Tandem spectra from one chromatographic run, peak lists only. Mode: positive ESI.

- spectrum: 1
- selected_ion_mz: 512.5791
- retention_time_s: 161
86.059 : 12
143.134 : 14
155.081 : 13
166.077 : 12
187.106 : 100
187.135 : 16
228.969 : 13
285.173 : 13
310.167 : 14
332.185 : 13
341.118 : 15
353.060 : 13
363.691 : 19
387.171 : 14
450.190 : 13
456.728 : 19
463.232 : 13
510.254 : 25
//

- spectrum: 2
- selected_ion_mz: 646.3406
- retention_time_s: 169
181.098 : 35
189.086 : 37
199.107 : 73
201.125 : 40
238.113 : 49
254.149 : 43
256.127 : 95
278.135 : 49
307.139 : 38
343.157 : 37
357.174 : 57
375.188 : 100
409.177 : 44
414.200 : 46
432.207 : 99
433.212 : 43
533.254 : 55
646.337 : 84
//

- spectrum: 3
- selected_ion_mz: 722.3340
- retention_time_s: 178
183.086 : 13
198.121 : 12
226.120 : 63
227.115 : 22
316.111 : 13
341.142 : 35
342.149 : 17
357.116 : 12
373.175 : 15
456.997 : 12
505.197 : 17
522.221 : 100
523.219 : 37
525.300 : 12
541.080 : 13
615.316 : 12
667.798 : 14
720.280 : 16
//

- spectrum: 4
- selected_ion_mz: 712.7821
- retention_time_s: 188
136.074 : 48
235.143 : 100
261.111 : 49
263.139 : 49
264.148 : 27
265.137 : 27
483.938 : 25
490.150 : 26
513.212 : 27
574.249 : 23
581.717 : 23
584.260 : 23
600.251 : 28
621.238 : 26
700.790 : 24
704.280 : 50
704.787 : 24
712.773 : 79
//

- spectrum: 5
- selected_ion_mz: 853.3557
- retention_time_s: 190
112.076 : 13
156.142 : 13
199.103 : 11
209.090 : 10
242.114 : 11
300.115 : 14
310.139 : 15
318.142 : 10
389.175 : 15
401.179 : 11
407.193 : 100
408.195 : 23
409.208 : 12
427.201 : 12
429.162 : 15
447.181 : 11
637.287 : 11
853.353 : 18
//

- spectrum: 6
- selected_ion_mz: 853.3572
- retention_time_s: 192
242.121 : 13
260.119 : 13
318.128 : 26
326.151 : 15
369.242 : 14
402.152 : 16
406.192 : 16
407.194 : 100
408.191 : 28
409.198 : 14
432.030 : 16
487.193 : 15
563.696 : 14
589.277 : 13
689.296 : 14
752.179 : 14
851.387 : 17
853.358 : 30
//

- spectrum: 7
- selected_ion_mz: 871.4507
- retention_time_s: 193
213.191 : 13
244.085 : 11
262.101 : 13
333.138 : 11
414.271 : 15
424.252 : 12
430.192 : 47
431.190 : 23
431.266 : 14
467.257 : 14
528.020 : 12
570.249 : 13
571.255 : 12
592.357 : 14
614.710 : 12
670.812 : 13
739.401 : 19
871.452 : 100
//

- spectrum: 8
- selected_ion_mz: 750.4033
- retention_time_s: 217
106.058 : 18
169.133 : 26
185.092 : 18
197.127 : 37
198.133 : 19
213.164 : 30
217.124 : 25
253.118 : 47
270.112 : 21
284.160 : 66
344.195 : 22
449.237 : 100
450.240 : 30
498.289 : 48
533.098 : 18
537.265 : 19
601.320 : 20
750.401 : 44
//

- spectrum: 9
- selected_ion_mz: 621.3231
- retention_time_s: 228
120.080 : 23
143.119 : 18
189.121 : 16
217.092 : 18
235.113 : 11
263.101 : 30
286.141 : 23
320.122 : 100
321.129 : 12
331.167 : 11
387.202 : 15
399.219 : 12
405.214 : 44
406.224 : 11
433.210 : 20
434.209 : 11
512.257 : 12
519.302 : 11
//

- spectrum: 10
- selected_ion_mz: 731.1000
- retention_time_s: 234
88.122 : 10
142.934 : 11
214.120 : 19
217.090 : 10
277.978 : 12
284.092 : 10
295.076 : 9
295.305 : 11
297.089 : 9
299.136 : 10
355.065 : 20
362.209 : 10
377.043 : 100
378.046 : 40
514.302 : 10
544.466 : 13
573.173 : 10
661.297 : 11
//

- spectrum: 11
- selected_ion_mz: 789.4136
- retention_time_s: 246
120.082 : 18
169.096 : 23
286.145 : 15
360.149 : 20
417.178 : 27
429.304 : 15
431.205 : 32
460.222 : 18
488.216 : 17
502.294 : 15
530.263 : 26
531.289 : 22
573.303 : 20
574.303 : 42
601.299 : 44
714.385 : 41
715.371 : 15
789.415 : 100
//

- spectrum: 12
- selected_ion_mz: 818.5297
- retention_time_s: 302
102.067 : 18
123.114 : 19
184.071 : 20
295.123 : 15
309.172 : 12
356.883 : 13
393.217 : 12
448.289 : 13
488.297 : 100
489.301 : 20
491.047 : 14
505.253 : 21
510.282 : 23
520.242 : 13
523.707 : 14
563.219 : 14
714.942 : 15
766.629 : 13
//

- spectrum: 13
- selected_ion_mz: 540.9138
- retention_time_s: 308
152.999 : 16
181.064 : 8
200.956 : 11
202.954 : 11
210.069 : 40
211.071 : 12
274.024 : 8
352.948 : 70
353.951 : 14
354.946 : 80
355.945 : 23
379.034 : 74
380.035 : 25
381.031 : 100
382.033 : 27
444.925 : 9
538.918 : 30
540.913 : 64
//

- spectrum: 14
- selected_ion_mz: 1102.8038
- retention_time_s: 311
538.917 : 15
539.920 : 8
540.915 : 37
541.917 : 24
542.911 : 55
543.915 : 16
544.911 : 7
545.933 : 6
560.897 : 57
561.895 : 16
562.896 : 100
563.005 : 5
563.899 : 19
564.892 : 35
565.892 : 10
566.896 : 6
583.912 : 4
//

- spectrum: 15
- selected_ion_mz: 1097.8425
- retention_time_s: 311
538.916 : 46
539.054 : 5
539.920 : 12
540.914 : 100
541.918 : 23
542.912 : 43
543.919 : 17
544.912 : 6
560.896 : 27
562.896 : 20
563.902 : 8
//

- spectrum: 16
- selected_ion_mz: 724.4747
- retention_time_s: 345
125.140 : 8
164.931 : 11
211.026 : 8
219.083 : 8
254.098 : 9
259.123 : 9
282.206 : 8
288.293 : 8
310.271 : 8
388.106 : 10
420.083 : 9
435.131 : 13
437.193 : 100
438.195 : 28
446.957 : 8
567.228 : 8
649.339 : 9
650.094 : 9
//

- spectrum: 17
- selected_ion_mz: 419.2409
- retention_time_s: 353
79.054 : 8
118.918 : 8
119.086 : 16
122.075 : 9
139.089 : 9
165.905 : 9
175.111 : 8
178.099 : 8
227.171 : 8
228.131 : 8
235.143 : 8
239.027 : 7
248.029 : 7
268.127 : 8
295.117 : 8
337.174 : 10
386.111 : 8
419.240 : 100
//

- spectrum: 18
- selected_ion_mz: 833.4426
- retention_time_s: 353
95.082 : 6
141.065 : 6
168.842 : 6
184.073 : 37
185.074 : 8
282.277 : 6
283.018 : 6
284.093 : 7
419.243 : 21
420.258 : 6
436.832 : 6
437.193 : 100
438.195 : 30
439.287 : 7
476.806 : 7
494.968 : 6
589.108 : 7
645.858 : 6
//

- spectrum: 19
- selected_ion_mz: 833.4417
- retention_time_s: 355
148.000 : 7
164.925 : 11
184.073 : 45
185.077 : 11
289.107 : 7
417.102 : 6
419.237 : 12
428.851 : 6
437.192 : 100
438.199 : 28
438.239 : 7
439.194 : 15
483.217 : 6
500.307 : 8
544.364 : 6
551.012 : 6
557.113 : 6
575.510 : 7
//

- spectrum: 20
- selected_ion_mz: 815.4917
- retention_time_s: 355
142.937 : 19
184.073 : 61
227.138 : 12
303.224 : 17
304.277 : 13
306.852 : 12
341.240 : 12
382.919 : 13
419.239 : 100
420.241 : 19
423.172 : 16
438.188 : 13
453.059 : 13
454.172 : 13
483.195 : 12
512.775 : 12
633.105 : 13
655.085 : 12
//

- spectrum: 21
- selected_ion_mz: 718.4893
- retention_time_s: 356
184.074 : 10
199.148 : 4
288.292 : 4
297.125 : 4
304.285 : 100
305.286 : 28
306.287 : 9
325.183 : 4
339.247 : 4
340.251 : 6
349.945 : 4
437.191 : 9
486.088 : 6
525.315 : 4
577.519 : 13
578.524 : 6
579.524 : 6
580.538 : 4
//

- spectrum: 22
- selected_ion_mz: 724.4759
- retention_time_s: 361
142.063 : 5
253.209 : 6
264.265 : 5
293.201 : 5
303.124 : 6
304.286 : 13
305.286 : 16
306.286 : 6
306.311 : 12
306.953 : 5
395.132 : 5
437.194 : 100
437.268 : 6
438.195 : 31
439.199 : 14
453.178 : 7
457.211 : 6
570.875 : 5
//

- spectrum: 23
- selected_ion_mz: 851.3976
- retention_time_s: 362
119.084 : 6
127.038 : 6
135.111 : 8
147.065 : 8
193.105 : 6
203.100 : 6
204.093 : 10
283.163 : 7
288.287 : 6
330.691 : 6
359.118 : 6
437.195 : 100
438.198 : 44
438.242 : 11
439.199 : 7
540.319 : 6
574.114 : 8
809.500 : 7
//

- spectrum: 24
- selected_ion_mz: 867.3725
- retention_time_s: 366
119.091 : 11
266.253 : 9
315.249 : 9
388.075 : 9
391.859 : 11
437.193 : 30
438.199 : 10
451.275 : 13
453.169 : 100
454.169 : 27
455.166 : 26
488.207 : 10
525.069 : 9
536.191 : 10
536.279 : 9
564.131 : 9
605.552 : 17
749.190 : 9
//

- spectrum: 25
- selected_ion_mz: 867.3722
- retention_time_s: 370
453.168 : 100
454.171 : 29
455.172 : 13
//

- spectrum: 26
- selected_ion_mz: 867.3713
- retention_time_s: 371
437.191 : 4
453.168 : 100
454.170 : 32
455.169 : 13
//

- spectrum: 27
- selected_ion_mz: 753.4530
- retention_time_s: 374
143.105 : 5
239.741 : 5
243.213 : 6
292.293 : 6
332.366 : 6
337.231 : 12
338.299 : 5
339.244 : 7
437.193 : 100
437.258 : 8
438.196 : 23
439.201 : 9
441.389 : 5
477.158 : 5
550.905 : 5
552.146 : 5
565.033 : 5
652.264 : 5
//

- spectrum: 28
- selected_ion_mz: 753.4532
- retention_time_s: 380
184.077 : 12
185.074 : 11
258.922 : 10
290.911 : 11
322.907 : 11
328.911 : 9
331.226 : 11
337.202 : 10
339.252 : 29
339.306 : 14
366.265 : 10
405.150 : 10
437.193 : 100
438.198 : 22
439.195 : 16
495.220 : 11
635.418 : 10
729.006 : 10
//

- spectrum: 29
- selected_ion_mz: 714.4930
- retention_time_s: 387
95.085 : 10
109.104 : 10
177.109 : 10
184.804 : 13
253.274 : 11
264.264 : 13
274.892 : 11
282.279 : 100
283.283 : 23
287.171 : 11
300.292 : 11
316.325 : 19
361.240 : 10
395.175 : 10
432.130 : 10
437.195 : 24
452.543 : 10
577.522 : 14
//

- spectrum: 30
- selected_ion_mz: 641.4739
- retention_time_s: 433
127.114 : 14
170.990 : 14
184.072 : 15
236.820 : 14
244.144 : 16
254.070 : 15
317.206 : 14
321.236 : 20
340.253 : 23
341.206 : 19
342.219 : 18
343.223 : 100
343.776 : 14
344.225 : 37
349.239 : 16
365.135 : 19
561.391 : 15
639.232 : 13
//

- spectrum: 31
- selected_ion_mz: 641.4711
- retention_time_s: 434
133.086 : 12
179.122 : 10
264.269 : 11
265.265 : 10
282.273 : 9
317.207 : 13
321.238 : 30
343.222 : 100
344.231 : 27
345.208 : 15
345.222 : 9
345.279 : 10
347.146 : 9
347.223 : 11
350.276 : 9
365.136 : 9
374.226 : 12
639.407 : 18
//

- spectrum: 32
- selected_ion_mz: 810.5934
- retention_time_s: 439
133.086 : 13
135.104 : 6
184.073 : 100
188.121 : 5
207.996 : 7
216.771 : 6
252.267 : 8
260.055 : 6
264.265 : 8
291.230 : 8
341.306 : 8
449.363 : 6
460.280 : 6
534.292 : 5
551.510 : 13
796.654 : 7
807.595 : 7
810.593 : 9
//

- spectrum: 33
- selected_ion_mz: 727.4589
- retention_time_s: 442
117.088 : 7
120.966 : 7
137.143 : 7
138.054 : 7
158.093 : 8
163.907 : 7
166.087 : 7
247.207 : 11
263.125 : 9
291.233 : 7
313.134 : 7
331.331 : 8
341.298 : 9
376.682 : 7
388.247 : 7
389.293 : 7
719.323 : 8
727.462 : 100
//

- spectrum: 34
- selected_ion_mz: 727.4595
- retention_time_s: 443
93.934 : 8
147.092 : 7
184.074 : 31
253.269 : 8
277.213 : 8
280.949 : 8
285.247 : 8
308.334 : 8
330.141 : 8
341.280 : 7
349.227 : 8
368.246 : 7
387.268 : 8
461.267 : 11
589.558 : 8
683.429 : 8
706.490 : 8
727.459 : 100
//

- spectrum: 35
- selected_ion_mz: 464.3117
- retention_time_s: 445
99.044 : 23
138.066 : 27
156.070 : 37
165.113 : 28
166.121 : 23
167.036 : 23
176.149 : 27
182.058 : 28
184.075 : 23
205.159 : 31
219.919 : 28
272.147 : 62
277.154 : 24
279.159 : 25
328.233 : 25
355.188 : 24
365.353 : 23
464.306 : 100
//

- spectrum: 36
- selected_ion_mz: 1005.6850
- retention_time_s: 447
239.240 : 7
406.261 : 6
421.270 : 8
444.180 : 8
464.313 : 10
482.321 : 13
507.456 : 6
524.295 : 7
524.373 : 100
525.375 : 48
526.287 : 15
526.384 : 11
527.290 : 11
546.347 : 8
568.380 : 7
585.159 : 7
610.382 : 6
684.646 : 6
//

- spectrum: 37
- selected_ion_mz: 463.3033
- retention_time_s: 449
95.084 : 4
97.063 : 4
98.039 : 4
110.075 : 4
111.041 : 3
123.043 : 3
123.067 : 3
125.136 : 4
128.059 : 3
175.030 : 3
184.072 : 4
186.084 : 5
221.006 : 3
225.049 : 4
294.135 : 4
377.197 : 6
419.240 : 4
463.302 : 100
//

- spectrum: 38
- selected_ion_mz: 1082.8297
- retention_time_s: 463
130.098 : 9
159.958 : 7
164.993 : 7
187.105 : 8
366.137 : 8
427.173 : 8
463.420 : 10
467.662 : 7
488.326 : 8
539.515 : 7
682.910 : 8
741.558 : 11
781.615 : 9
782.565 : 100
782.673 : 8
783.571 : 61
784.577 : 32
785.589 : 11
//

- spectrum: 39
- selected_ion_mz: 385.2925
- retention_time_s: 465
51.057 : 10
104.055 : 9
108.057 : 10
109.099 : 9
118.089 : 10
125.022 : 10
142.070 : 12
182.047 : 9
215.144 : 10
221.029 : 9
267.035 : 12
283.316 : 11
291.254 : 9
293.256 : 10
324.324 : 17
326.331 : 10
366.369 : 18
385.291 : 100
//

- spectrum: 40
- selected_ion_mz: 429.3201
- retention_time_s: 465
96.085 : 10
103.058 : 10
103.125 : 11
107.084 : 9
123.123 : 16
151.150 : 11
161.077 : 10
175.112 : 10
192.100 : 11
202.085 : 9
222.021 : 9
242.851 : 10
289.216 : 10
293.150 : 9
309.279 : 10
324.325 : 29
325.325 : 12
429.317 : 100
//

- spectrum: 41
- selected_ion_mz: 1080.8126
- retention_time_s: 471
204.102 : 6
205.091 : 5
455.367 : 5
484.160 : 5
563.111 : 9
578.574 : 6
707.425 : 6
723.487 : 7
769.659 : 5
781.547 : 6
781.600 : 6
782.563 : 100
783.566 : 51
784.572 : 21
805.639 : 5
810.588 : 7
811.620 : 5
955.489 : 5
//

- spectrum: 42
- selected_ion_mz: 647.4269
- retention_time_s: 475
184.073 : 42
207.112 : 8
264.270 : 11
303.239 : 9
304.260 : 39
304.868 : 7
305.258 : 9
321.240 : 60
347.255 : 23
348.271 : 9
349.181 : 26
349.236 : 19
349.270 : 18
350.180 : 8
350.268 : 100
351.220 : 8
351.266 : 18
376.247 : 16
//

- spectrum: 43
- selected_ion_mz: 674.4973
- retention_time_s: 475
84.052 : 6
95.088 : 7
184.074 : 13
264.261 : 6
321.243 : 28
322.236 : 12
326.195 : 7
335.251 : 7
343.210 : 7
345.243 : 10
350.268 : 8
366.357 : 7
374.230 : 9
376.247 : 100
377.249 : 33
379.209 : 14
672.414 : 9
672.616 : 8
//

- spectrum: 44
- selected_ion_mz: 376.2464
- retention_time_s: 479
89.059 : 15
95.059 : 15
105.070 : 14
119.048 : 16
130.067 : 16
133.030 : 14
133.099 : 24
136.118 : 15
143.083 : 30
175.114 : 20
181.035 : 14
181.099 : 16
184.072 : 23
203.148 : 17
211.078 : 15
316.228 : 16
374.236 : 15
376.245 : 100
//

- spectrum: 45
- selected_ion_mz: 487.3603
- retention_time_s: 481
81.070 : 12
104.104 : 11
123.045 : 11
132.101 : 13
144.082 : 11
163.078 : 12
177.087 : 13
184.070 : 19
190.127 : 11
223.177 : 12
225.074 : 11
246.132 : 12
264.134 : 16
301.135 : 10
343.143 : 10
375.155 : 13
472.434 : 11
487.360 : 100
//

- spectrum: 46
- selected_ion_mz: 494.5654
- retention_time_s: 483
91.051 : 9
93.073 : 9
113.107 : 10
135.076 : 10
216.154 : 8
227.256 : 12
268.300 : 8
270.312 : 14
312.206 : 8
377.805 : 9
425.191 : 9
432.279 : 9
433.254 : 12
433.826 : 8
437.325 : 9
459.815 : 10
469.361 : 9
494.567 : 100
//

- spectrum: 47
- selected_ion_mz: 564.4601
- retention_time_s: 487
165.054 : 15
177.113 : 15
221.118 : 15
261.172 : 14
263.199 : 17
264.266 : 16
270.277 : 29
270.312 : 21
271.288 : 15
283.828 : 21
286.313 : 23
318.176 : 14
319.201 : 14
321.209 : 26
321.241 : 16
322.223 : 18
420.808 : 14
564.461 : 100
//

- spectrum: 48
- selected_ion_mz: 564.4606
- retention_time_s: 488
88.077 : 17
160.095 : 15
163.152 : 10
249.107 : 10
257.271 : 10
270.281 : 100
270.313 : 13
271.280 : 19
286.310 : 20
311.256 : 11
321.209 : 12
322.213 : 17
398.231 : 10
428.299 : 10
463.360 : 10
510.873 : 10
543.980 : 10
564.463 : 75
//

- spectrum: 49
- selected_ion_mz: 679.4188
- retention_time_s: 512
118.091 : 6
164.108 : 6
184.074 : 13
265.274 : 8
283.276 : 9
347.255 : 7
349.237 : 11
349.276 : 15
351.251 : 32
353.265 : 27
377.273 : 6
378.223 : 6
407.237 : 7
441.314 : 6
508.145 : 6
677.397 : 7
677.479 : 7
679.415 : 100
//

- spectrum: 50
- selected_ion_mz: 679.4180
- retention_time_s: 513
137.131 : 6
165.118 : 4
184.072 : 7
185.071 : 3
253.092 : 3
265.264 : 4
267.120 : 8
269.135 : 6
351.247 : 4
352.251 : 4
353.263 : 18
365.120 : 4
416.172 : 4
425.248 : 3
504.313 : 4
528.301 : 3
537.522 : 4
679.418 : 100
//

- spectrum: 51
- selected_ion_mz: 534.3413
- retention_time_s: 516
82.065 : 8
135.118 : 8
244.265 : 12
250.169 : 8
252.270 : 28
256.264 : 14
264.269 : 100
282.280 : 43
367.194 : 8
384.332 : 8
404.164 : 8
422.220 : 10
441.385 : 9
475.288 : 8
478.286 : 9
492.208 : 8
520.504 : 11
534.341 : 99
//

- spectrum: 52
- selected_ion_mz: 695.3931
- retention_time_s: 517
152.051 : 14
183.824 : 20
184.070 : 36
242.111 : 15
252.125 : 16
266.114 : 16
282.282 : 18
305.208 : 14
369.293 : 15
370.171 : 15
400.293 : 14
413.311 : 15
491.357 : 15
670.428 : 14
675.466 : 19
691.494 : 19
692.479 : 24
695.393 : 100
//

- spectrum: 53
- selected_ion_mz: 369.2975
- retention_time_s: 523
83.093 : 17
93.069 : 23
94.073 : 15
124.999 : 16
125.136 : 19
131.086 : 26
147.117 : 22
185.082 : 16
264.274 : 19
268.262 : 38
271.212 : 16
311.295 : 19
324.327 : 33
325.355 : 16
335.291 : 16
351.295 : 16
367.344 : 19
369.298 : 100
//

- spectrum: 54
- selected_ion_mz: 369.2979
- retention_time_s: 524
52.065 : 19
81.069 : 35
86.098 : 22
86.994 : 17
98.120 : 27
107.082 : 19
115.054 : 17
116.054 : 19
124.999 : 25
184.079 : 25
186.148 : 28
195.168 : 17
213.163 : 22
311.297 : 33
324.322 : 31
327.230 : 28
367.403 : 17
369.296 : 100
//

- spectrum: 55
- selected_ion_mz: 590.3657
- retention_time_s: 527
205.089 : 37
216.140 : 22
219.169 : 21
223.097 : 55
224.094 : 27
234.148 : 47
235.152 : 37
262.143 : 51
265.103 : 30
280.155 : 40
283.118 : 25
298.313 : 37
335.211 : 29
346.163 : 20
478.237 : 46
530.339 : 40
588.349 : 23
590.367 : 100
//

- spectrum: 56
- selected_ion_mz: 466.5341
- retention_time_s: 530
85.029 : 8
105.108 : 8
149.136 : 8
154.161 : 8
157.070 : 7
169.062 : 9
171.154 : 8
188.071 : 10
242.191 : 10
273.877 : 8
280.193 : 7
348.328 : 9
380.786 : 7
388.294 : 8
418.166 : 7
418.361 : 9
444.971 : 7
466.534 : 100
//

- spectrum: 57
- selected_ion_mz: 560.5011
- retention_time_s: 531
119.050 : 6
137.117 : 7
165.105 : 6
177.013 : 7
208.074 : 7
209.191 : 6
219.133 : 7
243.173 : 6
249.160 : 7
270.279 : 11
272.100 : 6
291.233 : 6
298.298 : 7
306.194 : 6
335.219 : 15
340.203 : 6
365.269 : 6
560.501 : 100
//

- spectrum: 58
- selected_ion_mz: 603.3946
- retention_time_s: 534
81.075 : 21
120.918 : 16
184.085 : 17
236.104 : 17
306.142 : 19
309.060 : 16
335.219 : 16
335.263 : 15
345.263 : 18
365.291 : 16
409.272 : 22
431.254 : 20
491.279 : 17
521.391 : 17
543.380 : 38
586.582 : 16
601.430 : 23
603.398 : 100
//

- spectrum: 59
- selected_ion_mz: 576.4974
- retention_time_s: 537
109.099 : 10
120.855 : 16
123.114 : 17
141.961 : 10
144.963 : 10
150.055 : 10
184.070 : 44
219.174 : 70
220.176 : 15
227.177 : 10
251.157 : 11
277.144 : 14
298.308 : 49
350.263 : 11
464.233 : 10
502.385 : 13
573.399 : 12
576.498 : 100
//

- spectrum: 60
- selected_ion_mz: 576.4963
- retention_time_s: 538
85.033 : 15
170.146 : 13
171.071 : 13
184.071 : 35
219.175 : 35
262.177 : 14
269.157 : 14
283.269 : 12
289.191 : 20
298.309 : 75
298.373 : 17
299.316 : 13
300.314 : 23
315.170 : 15
382.405 : 14
573.447 : 15
574.438 : 19
576.498 : 100
//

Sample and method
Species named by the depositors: Homo sapiens
Mass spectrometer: maXis
Sample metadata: material: fermented food; food sample: FF5
Title: CF Sputum vs. Food
Accession: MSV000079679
